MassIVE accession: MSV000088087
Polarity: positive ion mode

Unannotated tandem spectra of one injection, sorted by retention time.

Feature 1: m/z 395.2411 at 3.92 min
m/z | INTENSITY
67.055 | 47
69.070 | 74
70.002 | 42
70.065 | 164
70.102 | 43
70.951 | 47
81.070 | 49
95.086 | 141
97.065 | 61
107.086 | 62
109.102 | 60
133.101 | 54
135.117 | 62
159.117 | 76
176.085 | 51
180.102 | 75
197.134 | 57
210.956 | 56
224.128 | 79
236.939 | 52
299.228 | 55
305.187 | 62
310.023 | 58
341.211 | 62
377.230 | 97
377.280 | 70
395.241 | 1000

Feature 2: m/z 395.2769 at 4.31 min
m/z | INTENSITY
51.013 | 30
81.070 | 65
89.060 | 71
91.889 | 58
93.070 | 44
95.086 | 61
101.060 | 32
107.086 | 47
109.102 | 67
118.050 | 55
131.086 | 33
133.087 | 30
133.102 | 39
137.060 | 37
137.097 | 40
166.054 | 36
193.866 | 43
271.119 | 42
306.203 | 38
343.194 | 39
371.273 | 45
395.276 | 1000

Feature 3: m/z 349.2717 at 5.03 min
m/z | INTENSITY
69.070 | 38
74.097 | 49
81.070 | 37
90.977 | 45
91.890 | 44
93.070 | 34
95.086 | 74
109.101 | 41
113.060 | 49
123.045 | 100
128.953 | 35
135.118 | 33
190.159 | 39
193.959 | 35
224.129 | 57
349.271 | 1000

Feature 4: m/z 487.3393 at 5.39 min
m/z | INTENSITY
56.074 | 42
62.075 | 44
70.994 | 52
81.070 | 151
90.977 | 63
91.890 | 117
95.086 | 119
99.081 | 57
107.086 | 65
109.101 | 94
119.086 | 71
121.102 | 83
123.117 | 72
127.112 | 77
133.020 | 57
135.117 | 69
165.091 | 87
173.133 | 65
191.108 | 68
216.923 | 66
263.752 | 64
308.145 | 67
337.272 | 82
487.339 | 1000

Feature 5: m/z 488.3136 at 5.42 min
m/z | INTENSITY
53.916 | 23
65.960 | 27
78.030 | 26
81.070 | 64
81.078 | 25
83.086 | 29
90.977 | 52
91.888 | 55
95.086 | 44
99.080 | 33
107.086 | 35
109.101 | 30
119.086 | 35
151.075 | 30
165.091 | 62
184.803 | 27
191.180 | 67
245.105 | 28
270.726 | 26
396.359 | 30
419.996 | 29
468.902 | 30
488.314 | 1000

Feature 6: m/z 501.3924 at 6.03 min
m/z | INTENSITY
52.910 | 40
69.070 | 73
70.027 | 42
72.073 | 40
78.994 | 48
80.948 | 116
81.070 | 145
89.060 | 91
95.086 | 110
101.060 | 58
107.086 | 87
109.102 | 108
121.102 | 82
133.102 | 79
143.038 | 47
157.076 | 68
159.092 | 95
279.157 | 70
455.991 | 52
501.392 | 1000
